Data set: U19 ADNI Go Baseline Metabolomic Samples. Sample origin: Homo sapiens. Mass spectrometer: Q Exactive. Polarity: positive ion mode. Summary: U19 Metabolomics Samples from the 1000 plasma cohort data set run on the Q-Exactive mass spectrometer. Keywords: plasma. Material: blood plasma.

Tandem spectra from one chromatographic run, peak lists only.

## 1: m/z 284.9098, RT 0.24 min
80.9483 44
82.9453 21
90.9770 8
148.9642 6
163.9749 6
166.9625 10
169.9855 100
197.9625 5
226.0448 28
227.0480 4

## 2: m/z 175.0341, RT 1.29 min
55.9351 18
88.9688 10
97.0079 26
106.9921 55
107.9506 12
125.0025 100
128.9507 67
135.9452 27
146.9612 44
151.9372 16
153.9556 10
158.0027 31
158.9612 16
175.0340 20

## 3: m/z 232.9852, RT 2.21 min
67.9181 5
86.9805 5
96.9222 10
115.9695 4
125.9358 12
128.0374 4
153.0285 85
164.9206 11
164.9301 5
232.9852 100

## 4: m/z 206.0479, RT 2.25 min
80.9483 7
84.9602 100
88.0219 6
89.9425 5
90.8656 6
102.9706 19
116.0530 9
125.9865 29
129.8238 6
143.9968 31
163.0611 7
181.0069 7
184.9693 9
194.1649 6

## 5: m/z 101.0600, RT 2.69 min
55.0550 5
56.9655 34
57.0706 8
58.0658 34
59.0499 100
59.0611 36
60.0451 33
61.0404 10
70.0132 5
72.0814 16
74.0970 78
79.0184 18
88.0236 12
101.0600 48

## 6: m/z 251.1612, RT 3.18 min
76.0897 6
77.0965 6
80.9482 34
177.0543 8
177.9264 7
180.8052 7
187.7944 8
193.0859 21
251.1613 100

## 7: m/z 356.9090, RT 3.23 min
69.9589 5
83.0725 7
90.9770 100
133.0043 7
164.9212 7
188.1091 7
220.9343 60
245.8755 7
270.7624 9
288.9212 24

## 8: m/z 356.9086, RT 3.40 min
59.9466 4
80.9483 12
82.9454 9
90.9770 100
96.9223 7
163.1027 5
164.9207 7
220.9342 61
231.0976 6
288.9215 27
309.0842 6

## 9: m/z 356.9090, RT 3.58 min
60.0353 4
66.9820 5
70.9188 5
73.9574 5
80.9484 11
85.8845 4
90.9771 100
98.1143 4
158.0882 5
164.9205 5
190.0745 5
220.9345 65
288.9214 24

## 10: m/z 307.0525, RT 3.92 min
52.9918 2
62.9824 3
77.9428 3
80.9483 8
90.9771 19
91.8859 3
103.0842 3
153.9341 3
175.0409 3
190.9344 3
259.8118 3
263.0627 20
271.8094 3
307.0524 100

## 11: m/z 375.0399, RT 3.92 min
90.9771 20
92.0964 4
158.9637 4
219.9881 5
263.0628 9
271.2955 5
293.9986 5
307.0522 100
308.0558 12
317.3383 4
328.7391 4

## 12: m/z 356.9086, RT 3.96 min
80.9485 6
82.9455 8
90.9771 100
96.9224 8
151.8222 5
162.9878 4
220.9344 69
288.1083 4
288.9222 18

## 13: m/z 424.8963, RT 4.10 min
60.0630 6
80.9484 7
90.9770 100
96.9222 17
111.8900 6
128.9532 6
136.1476 5
210.0583 6
220.9343 65
226.7774 6
247.2834 5
288.9216 22
378.3248 6
380.9264 6

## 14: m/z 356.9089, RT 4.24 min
80.9484 10
82.9454 5
90.9770 100
96.9222 7
192.1337 4
200.2017 4
220.9343 62
288.9214 26

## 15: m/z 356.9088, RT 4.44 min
80.9484 6
82.9455 4
90.9770 100
154.1356 4
220.9343 45
278.3456 4
288.9218 18
305.2097 4
333.7564 5

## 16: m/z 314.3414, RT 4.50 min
59.9406 3
62.9825 4
64.9780 6
69.0705 3
80.9483 8
82.9455 3
88.0876 2
90.9771 8
101.9979 3
105.0338 3
149.0596 13
158.9637 2
212.8080 2
314.3412 100

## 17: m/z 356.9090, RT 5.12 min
69.0705 5
80.9484 18
82.9454 18
90.9770 100
96.9221 5
114.8903 5
123.0804 5
141.0512 5
220.9342 64
236.9268 5
242.3036 5
288.9216 24
327.0295 5
345.3692 6

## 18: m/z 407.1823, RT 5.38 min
64.9782 5
69.0546 3
80.9485 9
82.9456 6
90.9770 56
135.0028 4
154.0090 4
158.9644 4
185.1898 4
220.9347 9
272.9448 4
292.9463 4
407.1824 100

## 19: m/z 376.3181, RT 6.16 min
56.0859 2
80.9483 3
85.0652 7
90.9770 28
110.9996 2
145.1531 2
158.9638 3
240.9018 4
252.8756 2
258.8950 3
261.1643 2
305.7102 3
361.8173 2
376.3180 100

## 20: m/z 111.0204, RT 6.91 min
69.0453 12
70.0294 9
70.0658 19
83.0609 9
87.0045 87
88.0047 100
89.0023 41
96.0097 6
97.0098 61
98.0075 39
106.0151 6

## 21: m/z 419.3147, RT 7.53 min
57.0706 43
71.0861 84
72.0895 4
85.1016 39
105.9492 4
149.0231 100
150.0264 19
210.8635 4
355.2009 4

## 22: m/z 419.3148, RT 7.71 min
57.0706 22
71.0861 45
85.1016 27
149.0231 100
150.0264 9

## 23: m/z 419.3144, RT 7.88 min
57.0706 27
71.0861 60
72.0894 5
85.1016 37
149.0232 100
150.0268 8

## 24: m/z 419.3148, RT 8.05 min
57.0706 30
71.0861 53
72.0894 4
85.1016 42
149.0231 100
150.0269 8
321.1605 4

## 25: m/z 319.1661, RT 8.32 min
90.9771 21
182.8944 3
184.8888 53
252.8758 8
278.1514 3
319.1662 100

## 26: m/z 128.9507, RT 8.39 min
77.9992 7
86.0068 6
87.0045 100
96.0096 11
111.9685 5
113.9638 75

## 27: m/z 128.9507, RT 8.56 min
77.9992 8
86.0068 6
87.0044 100
96.0096 11
111.9685 5
113.9638 75
